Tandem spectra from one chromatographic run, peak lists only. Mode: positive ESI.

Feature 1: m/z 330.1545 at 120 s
mass=88.0051, height=126 | mass=104.9997, height=599 | mass=106.0084, height=118 | mass=142.0578, height=158 | mass=149.0331, height=999 | mass=152.0421, height=127 | mass=179.0761, height=115 | mass=179.1081, height=120 | mass=187.0890, height=206 | mass=240.1090, height=126

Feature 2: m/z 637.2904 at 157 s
mass=110.0386, height=212 | mass=129.0705, height=210 | mass=213.1054, height=280 | mass=244.1104, height=250 | mass=266.0965, height=378 | mass=276.1390, height=191 | mass=278.0982, height=199 | mass=297.1053, height=496 | mass=298.1056, height=202 | mass=341.1707, height=999

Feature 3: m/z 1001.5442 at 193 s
mass=182.0148, height=168 | mass=204.0672, height=252 | mass=315.1670, height=152 | mass=407.2202, height=149 | mass=504.2783, height=238 | mass=698.3839, height=999 | mass=699.3884, height=426 | mass=700.3931, height=270 | mass=999.3431, height=161 | mass=1001.5449, height=752

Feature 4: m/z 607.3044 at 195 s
mass=120.0499, height=331 | mass=157.1088, height=718 | mass=177.0778, height=999 | mass=185.1056, height=492 | mass=197.1042, height=230 | mass=201.0658, height=257 | mass=205.0746, height=491 | mass=219.0753, height=304 | mass=242.1308, height=582 | mass=361.2092, height=234

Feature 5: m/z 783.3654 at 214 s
mass=183.1257, height=660 | mass=211.1217, height=323 | mass=292.0905, height=216 | mass=369.1282, height=999 | mass=376.1772, height=193 | mass=415.2228, height=866 | mass=416.2271, height=186 | mass=466.1852, height=360 | mass=467.1882, height=234 | mass=580.2692, height=209

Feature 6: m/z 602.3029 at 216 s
mass=116.0380, height=466 | mass=120.0469, height=304 | mass=215.1190, height=547 | mass=229.0999, height=434 | mass=229.1302, height=319 | mass=260.1455, height=414 | mass=316.1157, height=321 | mass=373.1382, height=999 | mass=458.2389, height=481 | mass=459.2415, height=382

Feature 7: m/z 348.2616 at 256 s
mass=88.0424, height=161 | mass=105.0348, height=177 | mass=109.0694, height=128 | mass=112.0741, height=126 | mass=116.0388, height=215 | mass=153.9999, height=130 | mass=204.0687, height=305 | mass=217.1425, height=163 | mass=219.1490, height=128 | mass=233.1713, height=999

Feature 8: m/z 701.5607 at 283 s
mass=84.0415, height=126 | mass=124.9672, height=111 | mass=127.0564, height=117 | mass=184.0501, height=999 | mass=185.0477, height=148 | mass=216.1223, height=111 | mass=264.2525, height=669 | mass=312.8687, height=111 | mass=389.2052, height=136 | mass=520.4976, height=188

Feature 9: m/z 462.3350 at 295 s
mass=105.0369, height=143 | mass=127.0071, height=145 | mass=189.2062, height=140 | mass=240.2231, height=140 | mass=241.1392, height=153 | mass=264.2520, height=232 | mass=282.2639, height=999 | mass=283.2730, height=217 | mass=404.1514, height=126 | mass=462.3381, height=147

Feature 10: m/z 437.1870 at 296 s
mass=122.0239, height=98 | mass=151.0640, height=96 | mass=174.1117, height=90 | mass=202.0999, height=84 | mass=244.2471, height=92 | mass=259.9318, height=87 | mass=303.1089, height=129 | mass=353.1931, height=81 | mass=381.2068, height=107 | mass=437.1859, height=999

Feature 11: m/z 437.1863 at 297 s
mass=52.0240, height=79 | mass=96.8882, height=86 | mass=105.0349, height=75 | mass=107.0519, height=85 | mass=176.0480, height=73 | mass=223.0544, height=79 | mass=261.0921, height=80 | mass=298.2582, height=74 | mass=310.9377, height=76 | mass=437.1877, height=999

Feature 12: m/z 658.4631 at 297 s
mass=110.0352, height=115 | mass=117.0801, height=72 | mass=244.2450, height=999 | mass=245.2467, height=278 | mass=288.2818, height=70 | mass=330.2679, height=69 | mass=427.1828, height=132 | mass=429.0997, height=80 | mass=518.1635, height=73 | mass=530.2154, height=81

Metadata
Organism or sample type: Homo sapiens
Instrument: maXis
Preparation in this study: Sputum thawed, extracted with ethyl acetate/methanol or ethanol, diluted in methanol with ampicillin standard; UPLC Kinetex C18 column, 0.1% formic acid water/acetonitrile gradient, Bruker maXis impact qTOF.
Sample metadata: method: C18 reversed-phase, positive ESI, maXis qTOF; material: sputum
Study: Cross Sectional CF Sputum Samples
Repository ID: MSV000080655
